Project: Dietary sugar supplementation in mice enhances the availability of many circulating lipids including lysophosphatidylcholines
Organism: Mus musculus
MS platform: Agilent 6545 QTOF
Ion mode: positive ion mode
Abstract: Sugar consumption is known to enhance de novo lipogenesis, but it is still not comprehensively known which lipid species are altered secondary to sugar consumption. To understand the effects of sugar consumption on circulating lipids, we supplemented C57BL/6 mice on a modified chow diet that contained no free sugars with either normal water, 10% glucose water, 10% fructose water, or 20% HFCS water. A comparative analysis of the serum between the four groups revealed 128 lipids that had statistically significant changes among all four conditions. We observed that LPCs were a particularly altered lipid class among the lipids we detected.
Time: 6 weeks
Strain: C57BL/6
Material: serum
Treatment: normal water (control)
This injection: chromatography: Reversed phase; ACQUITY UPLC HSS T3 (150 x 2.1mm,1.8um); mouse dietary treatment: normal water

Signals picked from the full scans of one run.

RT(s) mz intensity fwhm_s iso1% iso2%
1459 1145.0 3.9e2 4 97 -
1459 478.4 3.4e2 7 - -
1460 381.4 1.3e3 6 36 -
1460 487.4 4.9e2 9 - -
1461 748.5 3.9e2 9 - -
1461 256.3 1.1e3 10 - -
1461 982.9 6.9e2 5 91 -
1461 913.8 5.0e2 14 - -
1461 765.6 3.9e2 7 - -
1462 747.6 6.7e2 4 70 -
1462 515.4 5.4e2 2 - -
1462 1003.9 3.3e2 4 - -
1462 1054.0 3.0e2 2 - -
1462 283.3 1.3e3 6 - -
1462 687.6 7.8e2 4 66 -
1462 731.7 5.5e2 3 - -
1462 866.8 5.3e2 6 - -
1463 848.8 4.0e2 4 - -
1463 892.8 1.7e3 5 55 17
1463 919.9 1.1e3 8 - -
1463 687.6 1.0e3 3 - -
1463 1294.1 5.2e2 2 127 -
1463 438.4 2.9e2 6 - -
1464 305.2 1.2e3 5 31 -
1464 151.1 1.0e3 2 - -
1464 730.7 3.6e2 3 - -
1465 675.6 1.9e3 5 55 19
1465 283.3 9.2e2 3 - -
1465 991.9 8.5e2 6 86 -
1465 944.9 8.2e2 8 - -
1465 246.2 4.0e2 5 - -
1465 395.4 3.5e2 6 - -
1465 792.6 3.3e2 6 - -
1465 391.3 3.0e2 7 - -
1465 218.2 4.9e2 7 - -
1465 241.2 4.5e2 5 - -
1466 150.1 9.8e2 4 - -
1466 255.2 6.2e2 7 - -
1466 173.1 5.9e2 7 - -
1466 205.2 2.0e3 6 18 -
1466 261.3 1.7e3 7 24 -
1466 151.1 1.6e3 2 - -
1466 159.1 1.3e3 5 - -
1466 187.1 1.0e3 7 - -
1466 299.3 1.0e3 7 27 -
1466 191.2 8.9e2 5 - -
1466 301.3 5.1e2 6 - -
1466 647.6 5.1e2 6 - -
1466 327.3 4.7e2 5 - -
1466 482.4 4.0e2 13 - -
1467 179.2 1.8e3 6 - -
1467 918.9 1.4e3 8 - -
1467 221.2 1.2e3 6 - -
1467 235.2 1.1e3 6 - -
1467 836.8 1.1e3 3 - -
1467 285.3 1.1e3 7 28 -
1467 945.9 6.5e2 8 - -
1467 367.3 6.0e2 14 - -
1467 207.2 1.3e3 6 - -
1467 1315.2 1.1e3 4 87 -
1467 271.2 8.6e2 5 - -
1467 736.7 3.5e2 6 - -
1468 313.3 1.5e3 6 31 -
1468 283.3 1.1e3 4 - -
1468 663.5 5.6e2 9 - -
1468 737.7 5.1e2 5 - -
1469 836.8 1.6e3 4 65 22
1469 810.8 7.6e2 3 58 -
1469 537.5 4.0e2 4 - -
1469 946.9 3.7e2 5 - -
1469 865.8 3.1e2 3 - -
1470 820.5 3.1e2 2 - -
1470 880.8 8.0e2 3 - -
1470 440.4 4.7e2 11 - -
1470 970.9 3.2e2 9 85 -
1471 951.9 4.4e2 4 - -
1471 715.6 3.2e2 10 - -
1471 956.9 3.1e2 3 - -
1472 283.3 8.7e2 3 - -
1472 1346.2 7.7e2 5 102 -
1472 1016.9 5.8e2 6 - -
1472 565.5 5.4e2 5 - -
1472 867.8 5.2e2 3 - -
1472 980.6 3.0e2 5 - -
1472 976.9 2.0e3 5 75 22
1472 1002.9 1.5e3 6 83 -
1472 515.4 5.9e2 8 - -
1473 880.8 1.2e3 5 59 -
1473 1029.0 9.7e2 6 89 -
1473 934.9 9.2e2 6 - -
1473 990.9 9.2e2 5 66 -
1473 950.9 7.6e2 5 - -
1473 911.8 4.8e2 2 - -
1473 1372.2 3.8e2 3 109 -
1473 893.8 2.8e2 4 - -
1473 723.6 1.7e3 3 51 -
1473 984.9 1.1e3 11 77 -
1473 943.8 5.3e2 4 - -
1473 1043.0 5.1e2 10 90 -
1473 701.6 4.2e2 4 - -
1473 1055.0 4.0e2 6 - -
1473 920.9 2.9e2 4 - -
1474 1034.9 9.8e2 5 64 -
1474 937.8 3.7e2 5 - -
1474 1008.9 1.6e3 4 60 -
1474 1022.9 5.1e2 4 91 -
1475 990.9 5.2e2 8 - -
1475 998.9 3.9e2 5 88 -
1475 1049.0 3.8e2 3 - -
1475 963.8 3.1e2 2 - -
1475 283.3 1.4e3 10 - -
1475 850.8 4.7e2 5 - -
1475 765.6 3.5e2 16 - -
1476 1056.0 3.5e2 7 - -
1476 744.7 7.9e2 5 70 -
1476 1334.2 5.2e2 4 89 -
1477 876.8 8.0e2 5 64 -
1477 654.6 1.3e3 5 59 -
1477 894.8 4.0e2 9 - -
1477 902.9 3.9e2 4 - -
1477 1323.2 3.6e2 4 - -
1478 1348.2 8.2e2 4 90 -
1478 920.9 1.2e3 5 - -
1478 381.4 8.5e2 5 - -
1478 1336.2 3.9e2 5 - -
1479 972.9 8.1e2 5 - -
1479 1032.0 3.5e2 4 - -
1479 281.3 3.4e2 2 - -
1479 1011.9 3.4e2 12 - -
1480 706.7 1.4e3 5 68 -
1480 946.9 9.7e2 9 78 -
1480 973.9 4.6e2 13 - -
1480 502.4 4.5e2 10 - -
1480 372.4 3.4e2 2 - -
1481 952.9 4.1e2 4 - -
1481 985.9 4.1e2 4 - -
1483 908.9 1.0e3 2 77 -
1483 869.8 5.7e2 2 71 -
1483 239.2 3.6e2 9 - -
1483 516.4 3.2e2 2 - -
1483 1027.0 3.0e2 3 - -
1483 1001.0 1.2e3 4 68 24
1483 948.9 1.1e3 4 73 -
1483 1013.0 9.6e2 4 66 -
1483 921.9 8.0e2 9 63 -
1483 699.6 6.5e2 3 - -
1483 1031.0 5.5e2 10 81 -
1483 832.8 4.7e2 5 - -
1483 529.4 4.6e2 18 - -
1484 943.9 1.5e3 5 39 -
1484 942.9 1.5e3 7 - -
1484 974.9 1.5e3 4 73 26
1484 838.8 1.4e3 4 61 -
1484 895.8 8.8e2 3 70 -
1484 565.6 7.3e2 4 - -
1484 968.9 6.8e2 2 79 -
1484 1350.2 5.5e2 2 - -
1484 283.3 9.8e2 2 - -
1484 1005.0 5.5e2 6 75 -
1484 720.7 4.2e2 5 - -
1484 1046.0 3.2e2 4 - -
1485 239.2 3.3e2 5 - -
1485 992.9 1.2e3 6 65 -
1485 673.6 1.1e3 8 45 -
1485 593.6 4.9e2 4 - -
1486 1063.0 3.9e2 4 - -
1486 151.1 3.7e2 3 - -
1486 1319.2 8.9e2 4 89 -
1487 229.2 1.3e3 7 - -
1487 651.6 7.6e2 5 51 -
1487 165.2 5.9e2 6 - -
1487 179.2 5.8e2 6 - -
1487 207.2 5.0e2 7 - -
1487 285.3 4.4e2 5 - -
1487 259.2 1.4e3 6 23 -
1487 203.2 1.3e3 6 - -
1487 189.2 1.0e3 7 - -
1487 205.2 8.9e2 4 - -
1487 1037.0 4.3e2 18 - -
1488 386.4 1.9e3 7 32 -
1488 257.2 1.7e3 6 - -
1488 215.2 1.4e3 7 - -
1488 966.9 1.2e3 4 66 -
1488 201.2 9.1e2 6 - -
1488 233.2 9.0e2 7 - -
1488 193.2 8.0e2 7 - -
1488 313.3 7.7e2 5 - -
1488 151.1 6.6e2 2 - -
1488 187.1 4.5e2 4 - -
1488 663.5 4.0e2 8 - -
1488 235.2 3.9e2 4 - -
1488 1057.0 3.4e2 4 - -
1488 283.3 1.2e3 3 - -
1488 247.2 1.2e3 7 - -
1488 217.2 1.1e3 6 - -
1488 219.2 1.0e3 6 - -
1488 737.7 4.9e2 5 62 -
1488 159.1 4.6e2 5 - -
1488 689.6 3.2e2 2 - -
1489 273.3 9.6e2 4 - -
